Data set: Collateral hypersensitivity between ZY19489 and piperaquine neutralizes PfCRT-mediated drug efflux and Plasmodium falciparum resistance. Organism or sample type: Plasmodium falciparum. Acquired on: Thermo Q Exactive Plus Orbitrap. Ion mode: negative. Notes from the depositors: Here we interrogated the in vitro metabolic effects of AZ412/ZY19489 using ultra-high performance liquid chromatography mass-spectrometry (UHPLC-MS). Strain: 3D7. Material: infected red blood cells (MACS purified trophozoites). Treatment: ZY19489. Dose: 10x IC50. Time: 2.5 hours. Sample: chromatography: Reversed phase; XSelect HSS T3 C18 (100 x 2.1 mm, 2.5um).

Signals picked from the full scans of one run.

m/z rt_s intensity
318.185 1211 1.8e6
328.214 1211 1.8e6
554.529 1211 9.3e5
324.219 1212 1.7e6
368.246 1213 8.8e5
358.261 1213 1.2e6
292.193 1214 1.7e6
463.320 1214 7.0e5
425.304 1214 4.1e6
344.246 1214 1.6e6
401.259 1214 9.3e5
361.272 1214 8.1e5
332.225 1215 1.1e6
320.201 1215 7.1e5
351.267 1216 9.4e6
393.278 1217 1.2e6
310.240 1217 1.2e6
394.309 1217 2.0e6
370.264 1218 1.3e6
356.246 1218 2.0e6
387.244 1219 9.3e5
413.105 1219 7.1e5
473.220 1220 3.7e6
411.288 1220 2.0e6
380.246 1220 6.5e5
568.544 1221 9.6e5
326.235 1222 2.2e7
369.277 1222 2.0e6
401.304 1222 7.5e5
266.213 1222 7.4e5
435.288 1222 6.6e5
401.340 1223 1.3e6
463.320 1223 1.3e6
359.257 1223 9.2e5
413.304 1224 7.8e6
270.208 1224 4.9e6
389.259 1224 3.6e6
423.324 1224 2.5e6
415.319 1224 1.3e6
375.267 1224 9.9e5
391.275 1224 8.6e5
371.293 1225 7.2e5
457.403 1225 6.5e5
265.149 1225 2.5e6
343.262 1227 1.3e6
267.209 1227 6.4e5
342.230 1227 2.0e6
353.282 1227 1.0e6
339.267 1228 8.0e5
375.244 1228 7.7e5
399.288 1229 5.6e6
302.235 1229 1.0e6
453.372 1229 2.7e6
297.154 1229 8.3e5
354.267 1229 7.6e5
343.298 1232 2.1e6
269.213 1232 7.5e5
340.251 1233 3.0e6
425.340 1234 1.2e6
340.215 1234 3.1e6
280.193 1234 2.0e6
357.277 1234 1.9e6
393.350 1234 7.5e5
484.414 1234 6.6e5
425.304 1235 1.4e6
397.309 1235 8.0e5
344.246 1236 1.1e6
359.257 1236 8.6e5
365.282 1236 7.3e5
481.403 1236 6.4e5
463.320 1237 7.4e5
298.204 1239 7.1e5
346.261 1239 6.9e5
438.361 1241 1.5e6
385.345 1243 7.2e5
427.283 1243 8.9e5
469.439 1243 8.7e5
415.319 1244 2.1e6
391.275 1244 8.0e5
412.272 1245 1.2e6
386.293 1246 1.5e6
284.224 1246 8.8e5
269.224 1247 1.6e6
385.309 1248 6.1e6
361.264 1248 8.4e5
311.170 1248 1.8e6
441.335 1249 1.8e6
337.288 1249 7.3e6
399.305 1249 1.0e6
281.224 1251 1.7e6
449.304 1253 9.1e5
477.318 1253 8.3e5
371.293 1254 8.3e6
433.311 1254 1.2e6
345.277 1254 1.0e6
407.270 1254 8.7e5
334.240 1255 8.7e5
421.309 1257 7.5e5
284.224 1257 6.4e6
428.315 1258 4.7e6
367.298 1258 6.4e5
455.424 1259 2.3e6
455.388 1260 1.9e6
443.387 1260 9.9e5
429.335 1261 9.3e5
353.319 1261 9.0e5
389.293 1262 2.3e6
413.304 1263 1.5e6
283.240 1264 1.6e7
345.258 1264 1.3e6
400.309 1265 1.9e6
483.382 1265 6.8e5
481.403 1266 1.2e6
354.267 1266 1.2e6
293.180 1267 1.5e6
438.361 1267 4.2e6
325.186 1269 1.7e6
270.209 1270 7.4e5
344.246 1271 3.3e6
401.304 1271 7.1e5
413.377 1274 4.8e6
284.243 1274 1.4e6
475.394 1274 9.0e5
397.309 1274 3.3e6
428.351 1274 1.6e6
425.304 1275 7.0e5
369.277 1277 7.5e5
417.324 1277 1.6e7
272.224 1279 2.3e6
393.280 1279 1.3e6
443.387 1279 6.7e5
674.186 1280 6.6e6
400.308 1280 5.9e6
632.175 1280 1.7e6
376.264 1280 9.5e5
646.191 1281 5.0e6
415.320 1281 2.1e6
371.293 1281 2.1e6
297.244 1281 9.5e5
469.366 1281 7.9e5
255.234 1283 5.9e6
319.229 1284 8.5e5
481.403 1286 1.3e6
317.252 1286 8.5e5
255.234 1286 8.6e6
299.260 1287 7.0e5
432.386 1287 1.0e6
427.319 1287 7.8e5
413.377 1288 7.9e6
475.394 1288 1.9e6
290.177 1288 9.8e5
457.403 1288 1.3e6
467.351 1289 7.6e5
414.316 1290 8.4e5
438.361 1290 9.5e6
397.309 1291 1.3e6
272.224 1291 1.2e6
339.201 1292 8.9e5
415.320 1295 2.9e6
391.276 1295 1.4e6
427.392 1300 3.2e7
489.410 1300 7.2e6
533.416 1300 8.6e5
509.395 1300 6.3e5
488.414 1300 1.6e6
254.250 1300 1.6e6
483.382 1300 1.3e6
523.380 1300 1.0e6
284.224 1301 3.5e6
354.267 1304 9.7e5
413.377 1307 1.0e7
337.288 1307 2.5e6
475.394 1307 2.1e6
455.388 1309 7.5e5
483.382 1310 1.8e6
469.439 1312 2.5e6
385.346 1312 9.9e5
413.305 1312 9.3e5
469.403 1317 7.5e5
283.265 1320 6.8e6
345.283 1320 8.6e5
489.410 1325 7.8e6
488.414 1325 1.8e6
415.356 1325 7.4e5
533.416 1325 6.8e5
427.392 1326 3.5e7
254.250 1326 1.9e6
523.380 1326 1.1e6
509.395 1326 8.1e5
281.250 1328 2.2e6
400.309 1328 6.9e5
415.320 1329 3.6e6
355.298 1330 1.1e6
391.276 1330 6.5e5
471.383 1335 9.3e5
340.251 1340 9.9e5
318.245 1340 9.2e5
